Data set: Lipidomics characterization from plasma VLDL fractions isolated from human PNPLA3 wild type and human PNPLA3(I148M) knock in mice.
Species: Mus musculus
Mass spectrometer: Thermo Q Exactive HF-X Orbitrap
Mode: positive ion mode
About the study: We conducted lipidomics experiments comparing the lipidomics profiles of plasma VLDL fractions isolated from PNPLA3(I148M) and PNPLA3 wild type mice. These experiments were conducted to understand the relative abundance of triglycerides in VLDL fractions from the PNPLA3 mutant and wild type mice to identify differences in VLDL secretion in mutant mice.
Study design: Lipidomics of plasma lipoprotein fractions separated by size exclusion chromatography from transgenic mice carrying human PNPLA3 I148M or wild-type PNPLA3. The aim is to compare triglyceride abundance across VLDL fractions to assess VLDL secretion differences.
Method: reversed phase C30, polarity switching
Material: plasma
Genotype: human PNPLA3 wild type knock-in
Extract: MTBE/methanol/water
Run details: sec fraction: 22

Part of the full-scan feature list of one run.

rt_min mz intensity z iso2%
12.22 773.688 3.9e6 1 15
12.22 729.662 2.5e6 1 -
12.22 745.695 8.1e5 1 -
12.23 828.552 2.3e6 1 19
12.26 376.395 8.2e6 1 4
12.26 665.656 8.0e6 1 12
12.26 702.652 4.4e6 - -
12.28 832.585 1.0e7 1 17
12.29 760.629 4.8e6 1 11
12.30 253.091 5.8e6 1 9
12.30 269.065 6.0e5 - -
12.32 738.647 1.3e8 1 11
12.32 267.106 6.2e6 1 -
12.32 239.111 5.8e6 1 -
12.32 211.117 1.0e6 - -
12.33 737.641 6.2e6 - -
12.33 225.096 3.0e6 1 -
12.33 521.505 1.1e6 1 -
12.33 209.101 7.1e5 - -
12.35 369.351 8.9e6 1 4
12.36 789.683 9.7e5 - -
12.38 759.588 3.1e7 1 12
12.38 570.547 2.4e7 1 9
12.38 742.561 6.1e6 1 10
12.38 764.544 2.7e6 1 12
12.38 758.582 2.3e6 - -
12.38 569.541 1.6e6 - -
12.38 830.625 1.3e6 1 15
12.39 745.656 1.1e6 1 -
12.41 732.554 2.2e6 1 11
12.42 610.184 1.2e6 1 40
12.42 739.596 6.2e5 1 -
12.47 764.521 1.4e6 1 15
12.59 782.570 8.1e7 1 13
12.59 804.552 2.0e6 1 -
12.67 808.585 9.9e6 1 14
12.82 758.570 1.4e8 1 12
12.82 780.552 4.2e6 1 -
12.82 724.606 4.0e6 1 6
12.82 745.657 9.1e5 1 -
12.84 679.575 6.1e5 - -
12.85 721.586 6.8e5 - -
12.86 707.492 1.1e6 1 -
12.91 522.598 6.5e6 1 7
12.91 740.523 6.2e5 1 -
12.92 784.585 1.1e7 1 13
12.92 663.454 9.5e6 1 11
12.92 680.481 7.7e6 1 13
12.92 751.518 4.7e6 1 -
12.92 685.436 3.7e6 1 11
12.92 723.513 1.7e6 - -
12.92 747.523 1.6e6 - -
12.92 748.523 1.3e6 1 -
12.92 726.463 9.8e5 1 17
12.92 837.591 7.7e5 1 21
12.92 801.495 6.7e5 1 -
12.97 724.517 7.8e5 - -
13.13 723.602 8.8e6 - -
13.19 753.614 3.1e8 1 12
13.19 752.608 2.1e7 - -
13.19 775.595 1.3e7 1 12
13.19 789.683 1.5e6 - -
13.19 764.603 1.2e6 2 -
13.19 843.584 6.2e5 - -
13.20 904.591 1.6e6 1 -
13.20 774.590 1.1e6 - -
13.20 776.098 1.1e6 - -
13.20 751.600 8.1e5 - -
13.20 791.570 6.0e5 - -
13.25 784.586 8.0e6 1 13
13.25 745.657 1.4e6 1 -
13.25 790.688 7.9e5 - -
13.26 729.661 7.6e5 1 -
13.26 746.569 6.5e5 - -
13.32 810.599 9.1e5 1 -
13.50 796.585 1.0e6 1 17
13.51 711.567 4.5e6 1 11
13.66 684.204 6.1e6 1 47
13.71 772.586 1.4e6 1 -
13.72 768.591 1.0e6 1 13
13.74 794.606 7.7e5 1 -
13.83 713.656 1.4e6 1 -
13.83 735.638 1.2e6 1 16
13.98 834.601 1.3e7 1 17
13.98 550.875 1.3e6 - -
14.01 731.607 1.0e6 1 -
14.04 734.570 4.9e6 1 11
14.12 760.586 4.6e7 1 13
14.12 782.568 1.2e6 1 -
14.26 792.554 7.0e5 1 -
14.27 634.541 6.8e5 1 -
14.37 810.602 4.3e7 1 15
14.37 832.583 1.0e6 1 -
14.48 1027.913 1.2e6 1 -
14.50 983.876 3.0e7 1 36
14.50 1005.858 1.6e7 1 26
14.50 550.629 7.4e6 1 10
14.50 1071.940 2.3e6 1 27
14.50 1000.902 2.0e6 1 29
14.50 1021.831 8.8e5 1 29
